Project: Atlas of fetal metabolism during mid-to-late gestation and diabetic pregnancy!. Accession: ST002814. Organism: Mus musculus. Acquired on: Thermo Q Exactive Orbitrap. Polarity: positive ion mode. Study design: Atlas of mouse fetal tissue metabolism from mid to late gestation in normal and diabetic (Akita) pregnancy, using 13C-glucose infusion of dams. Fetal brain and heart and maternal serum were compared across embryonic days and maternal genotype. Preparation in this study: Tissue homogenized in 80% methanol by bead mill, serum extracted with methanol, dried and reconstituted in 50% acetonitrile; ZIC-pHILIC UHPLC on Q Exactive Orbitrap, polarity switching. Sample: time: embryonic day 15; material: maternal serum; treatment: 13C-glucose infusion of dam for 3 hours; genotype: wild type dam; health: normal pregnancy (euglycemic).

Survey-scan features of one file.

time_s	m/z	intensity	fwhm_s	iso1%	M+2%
381	974.1495	2.1e4	22	-	-
381	207.1234	2.1e4	57	-	-
381	150.1119	1.8e4	29	-	-
384	162.0576	3.6e5	25	-	-
384	875.3307	9.6e4	22	55	-
384	386.1937	9.1e4	19	-	-
384	160.0806	8.1e4	32	-	-
384	329.0938	8.1e4	22	-	-
384	876.6337	8.0e4	23	-	-
384	175.1338	7.1e4	16	-	-
384	176.1046	6.5e4	19	-	-
384	162.1234	5.9e4	25	-	-
384	971.8109	5.4e4	38	-	-
384	873.5288	4.7e4	57	88	-
384	414.2251	4.3e4	13	-	-
384	876.1322	4.1e4	38	-	-
384	285.0818	4.1e4	22	-	-
384	202.0705	3.8e4	13	-	-
384	261.1199	3.5e4	48	-	-
384	973.8147	3.1e4	29	-	-
384	160.1439	2.9e4	19	-	-
384	969.3646	2.7e4	48	-	-
387	144.1014	4.0e5	23	9	-
387	247.1278	1.9e5	19	17	-
387	162.1682	1.2e5	19	-	-
387	213.0627	8.9e4	19	-	-
387	260.0730	7.5e4	19	-	-
387	212.9987	6.2e4	16	-	-
387	144.9816	5.9e4	110	-	-
387	385.1270	5.7e4	19	-	-
387	874.9327	5.5e4	19	98	-
387	972.5911	4.9e4	38	-	-
387	112.0756	4.3e4	23	-	-
387	876.0344	4.0e4	38	78	-
387	382.1988	3.1e4	26	-	-
387	150.0756	2.6e4	35	-	-
387	182.1897	2.0e4	19	-	-
390	276.1430	9.8e4	16	-	-
390	147.0218	9.3e4	22	-	-
390	192.1224	5.4e4	22	-	-
390	875.2308	4.6e4	19	80	-
390	875.1302	4.5e4	35	-	-
390	286.1183	4.3e4	19	-	-
390	104.0426	4.2e4	22	-	-
390	129.0656	3.7e4	22	-	-
390	281.1627	3.3e4	19	-	-
390	133.0968	3.3e4	19	-	-
390	276.1543	2.9e4	16	-	-
393	148.0599	2.3e5	25	-	-
393	274.1094	3.5e4	16	-	-
393	250.0732	2.9e4	19	-	-
393	778.3132	2.3e4	19	-	-
393	874.1311	2.1e4	29	-	-
397	163.0530	2.7e5	69	5	-
397	315.1570	2.5e5	29	-	-
397	337.0622	8.4e4	13	-	-
397	419.1365	7.6e4	19	-	-
397	402.1036	6.9e4	25	-	-
397	158.1171	6.5e4	28	-	-
397	342.2008	6.0e4	16	-	-
397	262.1276	5.6e4	13	-	-
397	247.0568	5.2e4	16	-	-
397	248.9752	5.0e4	13	-	-
397	302.0985	4.8e4	13	-	-
397	221.0175	4.4e4	16	-	-
397	230.1014	2.5e4	35	-	-
397	199.1686	1.9e4	19	-	-
397	440.2037	1.9e4	16	-	-
400	199.0359	1.9e5	22	-	-
400	191.0169	1.6e5	16	-	-
400	361.1700	1.2e5	16	-	-
400	239.0643	6.9e4	13	-	-
400	232.0430	5.9e4	16	-	-
400	283.0136	5.0e4	13	-	-
400	285.0115	4.9e4	13	-	-
400	334.1382	4.9e4	16	-	-
400	287.9689	3.7e4	13	-	-
400	104.0591	3.6e4	22	-	-
400	149.1280	2.8e4	19	-	-
403	413.0954	2.4e5	16	-	-
403	186.0616	1.9e5	16	-	-
403	256.1644	1.2e5	50	-	-
403	168.0762	1.1e5	15	-	-
403	210.0611	1.0e5	19	-	-
403	313.9818	9.4e4	12	-	-
403	262.1014	8.6e4	16	-	-
403	435.0772	8.1e4	16	-	-
403	220.0807	8.0e4	32	-	-
403	351.1568	6.3e4	12	-	-
403	315.0784	6.1e4	25	-	-
403	318.9373	6.0e4	16	-	-
403	238.0912	5.5e4	28	-	-
403	174.0326	4.5e4	63	-	-
403	212.1079	4.2e4	22	-	-
403	292.9243	3.6e4	13	-	-
403	275.1225	3.5e4	16	-	-
403	294.9222	3.5e4	13	-	-
403	170.0322	3.4e4	13	-	-
403	718.0188	3.3e4	15	-	-
403	136.0423	3.0e4	38	-	-
403	246.1326	2.9e4	40	-	-
403	245.1123	2.9e4	13	-	-
403	190.1180	2.9e4	25	-	-
403	251.0687	2.7e4	13	-	-
406	122.0268	3.7e5	28	-	-
406	205.0676	3.4e5	18	12	-
406	176.1275	1.9e5	18	-	-
406	76.0397	1.1e5	21	-	-
406	102.1278	9.8e4	18	-	-
406	248.1117	9.4e4	18	-	-
406	193.0941	9.1e4	24	-	-
406	211.0876	8.0e4	18	-	-
406	304.0850	6.9e4	12	-	-
406	383.2019	5.7e4	21	-	-
406	263.1105	5.3e4	12	-	-
406	757.0131	5.2e4	15	-	-
406	192.0498	5.0e4	18	-	-
406	190.0492	4.9e4	19	-	-
406	124.8970	4.6e4	12	-	-
406	208.0882	4.5e4	15	-	-
406	171.0953	4.4e4	12	-	-
406	759.0102	4.3e4	12	-	-
406	755.0158	3.9e4	12	-	-
406	252.1432	3.2e4	66	-	-
406	254.0683	3.1e4	12	-	-
409	189.1058	3.7e5	18	-	-
409	302.0695	3.3e5	18	16	-
409	287.1338	2.5e5	18	-	-
409	176.0772	2.4e5	15	-	-
409	212.1291	2.4e5	18	-	-
409	212.1764	2.1e5	24	-	-
409	165.0752	1.5e5	15	-	-
409	213.0936	1.4e5	31	-	-
409	116.0454	1.3e5	15	-	-
409	198.1704	1.3e5	15	-	-
409	198.1282	1.2e5	15	-	-
409	256.1015	1.2e5	15	-	-
409	350.1000	1.1e5	18	-	-
409	206.1324	1.1e5	15	-	-
409	282.9402	1.0e5	18	-	-
409	263.0682	9.4e4	15	-	-
409	264.1068	9.3e4	21	-	-
409	203.0143	8.8e4	21	-	-
409	669.1770	8.5e4	27	37	-
409	202.0677	8.3e4	31	-	-
409	212.1353	8.3e4	27	-	-
409	301.0732	8.0e4	15	-	-
409	293.0965	7.9e4	27	-	-
409	166.0696	7.8e4	12	-	-
409	186.0958	7.7e4	12	-	-
409	147.0648	7.6e4	15	-	-
409	181.0701	5.8e4	12	-	-
409	216.0857	5.3e4	18	-	-
409	186.1231	5.1e4	21	-	-
409	210.0964	5.0e4	12	-	-
409	226.1077	4.2e4	12	-	-
409	212.1183	4.1e4	18	-	-
412	310.1191	4.0e5	15	34	-
412	254.1134	3.3e5	15	-	-
412	145.0490	2.8e5	18	18	-
412	308.0896	2.5e5	43	-	-
412	120.0465	2.2e5	12	-	-
412	261.1369	2.2e5	15	-	-
412	212.1113	2.1e5	18	-	-
412	162.0755	2.0e5	24	19	14
412	274.0892	1.9e5	18	-	-
412	212.1047	1.8e5	24	-	-
412	212.0581	1.7e5	27	-	-
412	302.1432	1.3e5	12	-	-
412	183.0960	1.3e5	18	-	-
412	146.0594	1.3e5	15	-	-
412	307.0247	1.3e5	18	-	-
412	280.1087	1.1e5	12	-	-
412	228.1069	1.0e5	18	-	-
412	307.1089	9.9e4	21	-	-
412	284.9379	9.8e4	18	-	-
412	440.9832	8.8e4	15	-	-
412	212.0724	8.6e4	18	-	-
412	275.0920	8.1e4	12	-	-
412	292.1014	8.1e4	15	-	-
412	85.0287	8.0e4	15	-	-
412	127.0388	7.7e4	18	-	-
412	212.0528	7.5e4	21	-	-
412	169.0796	7.2e4	21	-	-
412	277.0985	6.3e4	12	-	-
412	188.0911	4.5e4	18	-	-
412	218.1014	4.3e4	15	-	-
412	184.0996	3.9e4	15	-	-
412	199.0927	3.8e4	12	-	-
412	257.1484	3.7e4	131	-	-
412	244.1168	3.6e4	31	-	-
412	168.0684	2.6e4	27	-	-
415	203.1133	4.1e5	15	-	-
415	719.0545	3.5e5	15	-	-
415	120.0737	3.3e5	12	-	-
415	310.1115	3.1e5	18	-	-
415	223.0915	3.0e5	15	-	-
415	239.1227	2.9e5	12	-	-
415	332.0936	2.7e5	15	-	-
415	120.0476	2.6e5	18	-	-
